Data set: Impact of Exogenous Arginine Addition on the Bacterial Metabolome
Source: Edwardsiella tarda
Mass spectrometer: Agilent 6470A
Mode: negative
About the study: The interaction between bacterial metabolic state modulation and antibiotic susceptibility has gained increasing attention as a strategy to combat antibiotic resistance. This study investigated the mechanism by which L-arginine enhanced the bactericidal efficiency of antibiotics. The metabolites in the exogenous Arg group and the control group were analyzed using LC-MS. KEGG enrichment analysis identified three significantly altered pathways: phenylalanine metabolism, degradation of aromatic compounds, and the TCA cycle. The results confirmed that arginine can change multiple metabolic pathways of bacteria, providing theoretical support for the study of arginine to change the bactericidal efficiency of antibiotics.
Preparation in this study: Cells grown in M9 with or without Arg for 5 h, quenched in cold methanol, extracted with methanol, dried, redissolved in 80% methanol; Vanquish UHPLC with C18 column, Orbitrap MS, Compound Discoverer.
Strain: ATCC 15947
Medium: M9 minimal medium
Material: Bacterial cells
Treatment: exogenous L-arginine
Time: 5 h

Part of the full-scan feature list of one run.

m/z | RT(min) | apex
217.029 | 5.81 | 4.7e5
436.971 | 5.82 | 1.7e6
227.092 | 5.82 | 1.4e6
453.308 | 5.82 | 9.3e5
135.005 | 5.82 | 9.2e5
313.188 | 5.82 | 8.2e5
151.075 | 5.82 | 7.2e5
132.867 | 5.82 | 5.4e5
349.011 | 5.83 | 3.6e6
570.351 | 5.83 | 1.0e6
352.853 | 5.83 | 1.0e6
298.069 | 5.83 | 9.2e5
1038.247 | 5.83 | 7.7e5
1060.229 | 5.83 | 6.6e5
393.038 | 5.83 | 5.2e5
261.036 | 5.84 | 2.6e6
239.053 | 5.84 | 2.6e6
191.013 | 5.84 | 1.8e6
329.022 | 5.84 | 1.5e6
128.996 | 5.84 | 1.3e6
193.951 | 5.84 | 1.0e6
103.919 | 5.84 | 1.0e6
435.129 | 5.84 | 9.8e5
398.158 | 5.84 | 9.4e5
231.123 | 5.84 | 9.1e5
146.937 | 5.84 | 8.9e5
328.903 | 5.84 | 7.5e5
452.922 | 5.84 | 7.2e5
183.007 | 5.84 | 6.3e5
112.962 | 5.84 | 6.0e5
116.904 | 5.84 | 5.9e5
271.929 | 5.84 | 5.2e5
202.993 | 5.85 | 2.9e6
177.055 | 5.85 | 2.7e6
178.992 | 5.85 | 2.5e6
190.993 | 5.85 | 2.2e6
169.007 | 5.85 | 1.8e6
173.925 | 5.85 | 1.6e6
192.928 | 5.85 | 1.4e6
239.903 | 5.85 | 9.6e5
147.005 | 5.85 | 8.7e5
219.044 | 5.85 | 8.4e5
260.916 | 5.85 | 8.3e5
378.918 | 5.85 | 7.9e5
365.887 | 5.85 | 7.7e5
238.931 | 5.85 | 7.5e5
187.018 | 5.85 | 7.3e5
113.007 | 5.85 | 6.6e5
125.001 | 5.85 | 6.3e5
216.992 | 5.85 | 6.2e5
261.851 | 5.85 | 6.1e5
164.926 | 5.85 | 5.9e5
304.986 | 5.86 | 2.8e6
287.032 | 5.86 | 2.4e6
297.134 | 5.86 | 2.1e6
152.996 | 5.86 | 2.1e6
166.991 | 5.86 | 1.8e6
241.108 | 5.86 | 1.6e6
211.917 | 5.86 | 1.2e6
236.090 | 5.86 | 1.1e6
289.934 | 5.86 | 1.1e6
277.030 | 5.86 | 6.5e5
161.001 | 5.86 | 6.4e5
252.903 | 5.86 | 6.1e5
190.928 | 5.87 | 2.6e6
283.021 | 5.87 | 2.1e6
253.010 | 5.87 | 2.1e6
146.986 | 5.87 | 2.1e6
221.003 | 5.87 | 2.1e6
231.931 | 5.87 | 1.4e6
243.123 | 5.87 | 1.4e6
219.951 | 5.87 | 1.2e6
215.032 | 5.87 | 1.2e6
354.203 | 5.87 | 1.1e6
149.060 | 5.87 | 9.2e5
210.982 | 5.87 | 7.8e5
258.916 | 5.87 | 6.8e5
326.903 | 5.87 | 5.5e5
289.011 | 5.88 | 4.0e6
223.019 | 5.88 | 2.7e6
205.008 | 5.88 | 2.4e6
193.008 | 5.88 | 1.6e6
237.113 | 5.88 | 1.4e6
137.034 | 5.88 | 1.3e6
292.010 | 5.88 | 1.0e6
108.020 | 5.88 | 1.0e6
507.247 | 5.88 | 7.4e5
104.994 | 5.88 | 5.6e5
377.047 | 5.89 | 4.0e6
225.061 | 5.89 | 3.0e6
198.998 | 5.89 | 2.3e6
271.067 | 5.89 | 2.2e6
245.139 | 5.89 | 1.8e6
395.033 | 5.89 | 1.7e6
691.329 | 5.89 | 1.0e6
299.032 | 5.89 | 1.0e6
133.922 | 5.89 | 8.8e5
317.042 | 5.89 | 8.6e5
166.014 | 5.89 | 8.5e5
168.029 | 5.89 | 8.4e5
